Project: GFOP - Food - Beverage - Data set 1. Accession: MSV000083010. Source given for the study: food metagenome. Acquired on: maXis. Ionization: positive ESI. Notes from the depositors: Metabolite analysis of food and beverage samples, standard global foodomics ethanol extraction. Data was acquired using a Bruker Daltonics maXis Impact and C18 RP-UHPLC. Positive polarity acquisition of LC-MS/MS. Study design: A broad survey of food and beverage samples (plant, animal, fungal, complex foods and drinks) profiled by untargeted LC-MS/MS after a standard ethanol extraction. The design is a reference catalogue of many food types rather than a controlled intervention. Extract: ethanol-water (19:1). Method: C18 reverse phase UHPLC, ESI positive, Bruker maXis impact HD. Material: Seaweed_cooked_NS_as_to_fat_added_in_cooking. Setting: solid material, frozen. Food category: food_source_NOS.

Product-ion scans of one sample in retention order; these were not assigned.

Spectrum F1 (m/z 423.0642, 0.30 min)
peak,m/z,Abund
1,185.0422,18
2,203.0530,58
3,277.0902,16
4,365.1057,100
5,366.1096,10

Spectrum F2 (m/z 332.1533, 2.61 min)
peak,m/z,Abund
1,105.0353,16
2,149.0606,100
3,150.0644,11

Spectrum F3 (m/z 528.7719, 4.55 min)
peak,m/z,Abund
1,145.0471,7
2,161.1333,9
3,163.0648,7
4,255.2130,7
5,416.3500,16
6,417.3582,5
7,457.2053,19
8,457.7114,7
9,519.7688,11
10,520.2656,17
11,520.7640,5
12,528.7704,100

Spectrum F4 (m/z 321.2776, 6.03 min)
peak,m/z,Abund
1,127.0732,6
2,139.0765,7
3,209.1520,100
4,210.1500,14
5,321.2761,18

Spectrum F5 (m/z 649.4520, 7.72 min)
peak,m/z,Abund
1,337.1053,55
2,338.1072,12
3,649.4518,100

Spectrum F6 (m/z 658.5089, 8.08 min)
peak,m/z,Abund
1,89.0621,37
2,133.0881,100
3,134.0899,10
4,177.1143,53
5,178.1146,7
6,221.1397,14
7,337.1083,6
8,371.2248,6
9,415.2520,8
10,459.2809,67
11,460.2831,19
12,658.5104,21

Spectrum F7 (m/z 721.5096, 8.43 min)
peak,m/z,Abund
1,184.0748,4
2,337.1121,3
3,577.5225,3
4,721.5079,100

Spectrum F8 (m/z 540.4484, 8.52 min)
peak,m/z,Abund
1,89.0612,91
2,133.0865,100
3,177.1144,28
4,221.1392,19
5,327.2010,55
6,328.2038,17

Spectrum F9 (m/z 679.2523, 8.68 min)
peak,m/z,Abund
1,80.9484,6
2,184.0736,75
3,337.1043,55
4,338.1060,13
5,365.1381,100
6,366.1392,20

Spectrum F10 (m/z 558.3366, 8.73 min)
peak,m/z,Abund
1,309.2821,17
2,310.2867,5
3,337.1092,12
4,558.3391,100

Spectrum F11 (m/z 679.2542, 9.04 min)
peak,m/z,Abund
1,337.1029,55
2,338.0759,5
3,338.1075,16
4,365.1379,100
5,366.1395,31

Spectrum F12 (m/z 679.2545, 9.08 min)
peak,m/z,Abund
1,184.0764,4
2,337.1069,42
3,338.1060,7
4,365.1364,100
5,366.1408,22

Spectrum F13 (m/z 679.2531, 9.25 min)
peak,m/z,Abund
1,337.1054,62
2,338.1055,11
3,365.1386,100
4,366.1433,29
5,367.1459,5

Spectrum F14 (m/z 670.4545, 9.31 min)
peak,m/z,Abund
1,337.1085,10
2,575.5054,5
3,622.0285,17
4,670.4566,100

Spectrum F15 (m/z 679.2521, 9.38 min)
peak,m/z,Abund
1,337.1057,46
2,338.1114,14
3,339.1134,4
4,365.1372,100
5,366.1409,18
6,367.1425,5

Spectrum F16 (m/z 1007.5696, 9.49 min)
peak,m/z,Abund
1,267.2142,1
2,306.2821,1
3,307.2805,1
4,308.2953,1
5,359.2603,2
6,360.2657,2
7,361.2662,1
8,599.4949,1
9,705.3428,6
10,706.3497,3
11,707.3497,1
12,845.5179,1
13,1007.5690,100

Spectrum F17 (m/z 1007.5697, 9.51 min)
peak,m/z,Abund
1,306.2826,6
2,308.2951,6
3,309.2986,4
4,337.1011,4
5,360.2607,4
6,705.3426,9
7,1007.5685,100

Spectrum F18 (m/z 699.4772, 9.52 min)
peak,m/z,Abund
1,184.0740,59
2,389.2537,6
3,563.3694,7
4,575.5107,7
5,699.4768,100

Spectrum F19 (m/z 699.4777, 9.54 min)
peak,m/z,Abund
1,184.0746,59
2,337.1009,6
3,447.2910,5
4,601.5167,6
5,699.4750,100

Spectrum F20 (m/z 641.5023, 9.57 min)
peak,m/z,Abund
1,95.0862,4
2,165.1619,5
3,243.2077,6
4,260.2373,32
5,261.2390,6
6,332.2945,4
7,334.3120,21
8,335.3144,7
9,498.4670,61
10,499.4700,31
11,500.4755,4
12,516.4768,100
13,517.4818,35
14,518.4811,5
15,623.4883,6

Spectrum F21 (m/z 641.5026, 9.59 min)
peak,m/z,Abund
1,95.0867,4
2,123.1187,5
3,243.2137,6
4,260.2371,41
5,261.2419,7
6,334.3130,20
7,335.3083,4
8,498.4675,61
9,499.4713,28
10,516.4784,100
11,517.4803,40
12,518.4752,4

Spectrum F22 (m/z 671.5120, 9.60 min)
peak,m/z,Abund
1,81.0683,4
2,126.0293,4
3,145.1063,4
4,179.1806,7
5,257.2297,21
6,258.2320,6
7,274.2514,12
8,275.2611,4
9,350.3077,21
10,351.3093,9
11,528.4768,33
12,529.4844,12
13,546.4872,100
14,547.4900,32
15,548.4933,6
16,653.5064,4

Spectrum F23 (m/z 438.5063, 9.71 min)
peak,m/z,Abund
1,184.0781,4
2,438.5042,100

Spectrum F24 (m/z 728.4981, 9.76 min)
peak,m/z,Abund
1,184.0734,45
2,337.1066,100
3,338.1087,19
4,393.3018,4
5,413.2668,5
6,726.5069,4
7,728.4959,98

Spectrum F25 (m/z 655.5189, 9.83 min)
peak,m/z,Abund
1,81.0725,5
2,95.0877,5
3,109.1030,5
4,179.1786,10
5,256.2646,6
6,257.2242,11
7,274.2513,19
8,275.2500,5
9,334.3092,28
10,335.3148,8
11,337.1059,24
12,338.1104,22
13,512.4813,44
14,513.4872,19
15,514.4989,7
16,530.4932,100
17,531.4982,40
18,532.5029,6

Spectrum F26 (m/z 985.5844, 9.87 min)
peak,m/z,Abund
1,337.0988,3
2,337.2779,3
3,683.3608,4
4,705.3485,3
5,985.5855,100

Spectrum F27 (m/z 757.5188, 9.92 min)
peak,m/z,Abund
1,117.0917,4
2,184.0739,49
3,185.0807,2
4,186.1286,3
5,337.1071,2
6,447.2985,3
7,505.3361,3
8,755.4473,3
9,757.5206,100

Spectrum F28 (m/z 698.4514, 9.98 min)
peak,m/z,Abund
1,184.0698,9
2,263.2380,5
3,337.1046,9
4,575.5159,7
5,599.5033,7
6,601.5243,6
7,603.5342,6
8,675.4386,6
9,698.4514,100

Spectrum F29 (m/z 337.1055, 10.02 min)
peak,m/z,Abund
1,88.0783,36
2,308.9006,7
3,337.1043,100

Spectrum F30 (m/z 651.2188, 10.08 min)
peak,m/z,Abund
1,337.1053,100
2,338.1074,15
3,512.4852,10
4,530.4921,14

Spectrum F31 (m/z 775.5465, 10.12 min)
peak,m/z,Abund
1,184.0737,16
2,201.1650,7
3,239.2376,6
4,267.2116,8
5,285.2214,13
6,313.2742,100
7,314.2771,17
8,359.2582,10
9,475.3305,4
10,615.4961,8

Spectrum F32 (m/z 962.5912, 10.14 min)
peak,m/z,Abund
1,313.2755,3
2,314.2743,1
3,659.3625,9
4,660.3627,3
5,705.3456,3
6,799.5378,1
7,962.5892,100

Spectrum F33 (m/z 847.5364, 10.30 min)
peak,m/z,Abund
1,184.0755,2
2,203.1756,1
3,359.2606,1
4,360.2591,1
5,362.2806,1
6,521.3120,1
7,523.3257,1
8,543.2906,9
9,544.2388,1
10,544.2968,3
11,545.3099,12
12,546.3120,5
13,547.3168,1
14,659.6041,1
15,667.4744,1
16,847.5336,100

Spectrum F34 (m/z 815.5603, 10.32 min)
peak,m/z,Abund
1,99.0818,1
2,117.0929,4
3,157.1044,2
4,157.1261,2
5,175.1352,3
6,184.0729,10
7,186.1258,4
8,215.1493,2
9,284.8143,2
10,337.1077,17
11,338.1107,4
12,389.2544,4
13,447.2896,4
14,448.2953,1
15,505.3369,4
16,506.3454,2
17,563.3740,4
18,564.3792,1
19,621.4207,3
20,674.5156,1
21,687.6320,2
22,737.4975,3
23,795.5387,2
24,813.5106,1
25,815.5582,100

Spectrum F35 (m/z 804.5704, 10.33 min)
peak,m/z,Abund
1,115.0775,8
2,117.0927,15
3,157.1063,5
4,157.1241,11
5,175.1351,10
6,184.0757,100
7,185.0775,8
8,186.1254,8
9,203.0503,5
10,233.1778,4
11,313.2027,5
12,331.2089,7
13,337.1106,6
14,389.2523,15
15,390.2510,6
16,445.2740,7
17,447.2955,19
18,448.3002,5
19,505.3344,20
20,506.3415,7
21,561.3568,5
22,563.3798,14
23,564.3821,6
24,621.4130,21
25,679.4600,11
26,680.4689,7
27,737.4973,10
28,795.5477,9

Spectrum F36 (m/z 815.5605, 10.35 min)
peak,m/z,Abund
1,157.1025,2
2,184.0757,6
3,186.1261,2
4,233.1753,2
5,337.1079,7
6,447.2929,3
7,505.3415,2
8,563.3787,3
9,621.4158,2
10,622.4195,2
11,673.5144,1
12,677.5523,2
13,679.4653,2
14,687.6301,3
15,737.5046,4
16,815.5591,100

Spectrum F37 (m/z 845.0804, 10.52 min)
peak,m/z,Abund
1,117.0922,4
2,157.1043,2
3,157.1208,2
4,184.0731,3
5,215.1378,2
6,233.1784,2
7,337.0997,3
8,447.2952,2
9,563.3790,4
10,621.4200,4
11,679.4644,3
12,680.4601,3
13,737.5011,4
14,738.5098,2
15,795.5328,2
16,843.5767,13
17,845.0838,100

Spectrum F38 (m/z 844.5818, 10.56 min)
peak,m/z,Abund
1,117.0934,4
2,157.1022,2
3,175.1344,2
4,184.0749,2
5,186.1258,4
6,233.1758,3
7,284.8067,1
8,337.1083,4
9,447.2940,4
10,448.2953,2
11,505.3386,3
12,563.3782,4
13,621.4227,4
14,679.4536,3
15,737.5115,4
16,738.4968,1
17,795.5414,2
18,844.5797,100

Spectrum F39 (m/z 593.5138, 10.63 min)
peak,m/z,Abund
1,95.0866,9
2,97.1015,4
3,151.1473,9
4,161.1327,4
5,215.8170,8
6,239.2381,8
7,245.2287,5
8,257.2513,6
9,263.2404,13
10,283.0965,19
11,310.3198,6
12,313.2752,100
13,314.2789,18
14,315.2822,4
15,337.1089,13
16,337.2762,77
17,338.2789,23
18,339.2816,4
19,575.5013,32
20,576.5137,10
21,590.3987,5
22,591.0659,4

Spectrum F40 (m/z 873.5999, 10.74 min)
peak,m/z,Abund
1,157.1224,2
2,184.0737,2
3,186.1243,3
4,215.1479,2
5,389.2498,4
6,447.2976,2
7,505.3350,4
8,563.3806,4
9,621.4191,4
10,622.4126,2
11,679.4564,2
12,737.4677,2
13,795.5422,2
14,853.5879,3
15,873.5996,100

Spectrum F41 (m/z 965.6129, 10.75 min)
peak,m/z,Abund
1,337.1161,5
2,633.4998,5
3,709.3780,5
4,965.6178,100

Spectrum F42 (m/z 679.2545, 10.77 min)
peak,m/z,Abund
1,337.1059,40
2,338.1129,8
3,365.1373,100
4,366.1391,17

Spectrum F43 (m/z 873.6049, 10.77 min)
peak,m/z,Abund
1,117.0926,2
2,157.1256,2
3,175.1330,3
4,203.0530,2
5,331.2144,2
6,389.2535,3
7,505.3340,2
8,563.3679,3
9,621.4272,2
10,679.4489,4
11,737.4881,3
12,873.6025,100

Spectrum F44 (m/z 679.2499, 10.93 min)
peak,m/z,Abund
1,337.1048,49
2,338.1069,7
3,365.1379,100
4,366.1393,19
5,367.1484,5
6,677.4258,5

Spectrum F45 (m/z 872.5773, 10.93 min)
peak,m/z,Abund
1,87.0443,5
2,337.1028,4
3,365.1387,5
4,533.3314,7
5,592.3665,3
6,649.4078,4
7,765.4872,3
8,823.5289,3
9,870.1103,3
10,872.5776,100

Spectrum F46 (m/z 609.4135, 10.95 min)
peak,m/z,Abund
1,157.1029,4
2,236.2382,5
3,264.2717,3
4,447.2935,4
5,609.4126,100

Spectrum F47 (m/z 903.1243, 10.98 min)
peak,m/z,Abund
1,117.0958,2
2,157.1071,3
3,175.1332,3
4,305.9854,2
5,337.1028,4
6,389.2625,3
7,447.2968,3
8,505.3329,6
9,563.3687,3
10,564.3839,2
11,621.4169,3
12,679.4675,3
13,680.4601,2
14,737.4968,2
15,853.5757,3
16,901.6017,8
17,903.1251,100

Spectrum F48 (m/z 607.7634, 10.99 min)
peak,m/z,Abund
1,117.0898,93
2,157.1038,65
3,186.1272,80
4,380.2506,64
5,389.2469,75
6,409.2563,78
7,438.2788,89
8,447.2910,78
9,505.3337,100
10,605.4206,65

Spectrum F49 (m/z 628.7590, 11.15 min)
peak,m/z,Abund
1,190.9000,3
2,283.0924,3
3,315.1185,7
4,337.1083,4
5,342.2302,3
6,351.2289,3
7,365.1375,4
8,380.2470,3
9,389.2524,5
10,438.2885,6
11,447.2948,5
12,505.3293,4
13,621.4158,3
14,628.7592,100

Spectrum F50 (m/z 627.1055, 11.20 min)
peak,m/z,Abund
1,283.0927,12
2,315.1284,5
3,365.1359,17
4,371.2418,8
5,389.2546,13
6,409.2654,8
7,438.2898,16
8,447.2899,13
9,467.8105,6
10,477.9921,5
11,505.3375,10
12,542.0102,14
13,554.3647,7
14,564.3918,7
15,603.4146,7
16,621.4223,12
17,623.0399,9
18,623.9549,6
19,624.0327,100
20,624.3806,5
21,625.0392,15
22,625.3503,5

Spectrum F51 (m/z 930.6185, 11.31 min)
peak,m/z,Abund
1,99.0749,3
2,200.1244,4
3,229.1432,4
4,417.2469,4
5,475.2857,6
6,531.3156,3
7,533.3317,4
8,649.4116,5
9,707.4514,4
10,765.4919,4
11,928.1412,3
12,928.6354,4
13,930.6176,100
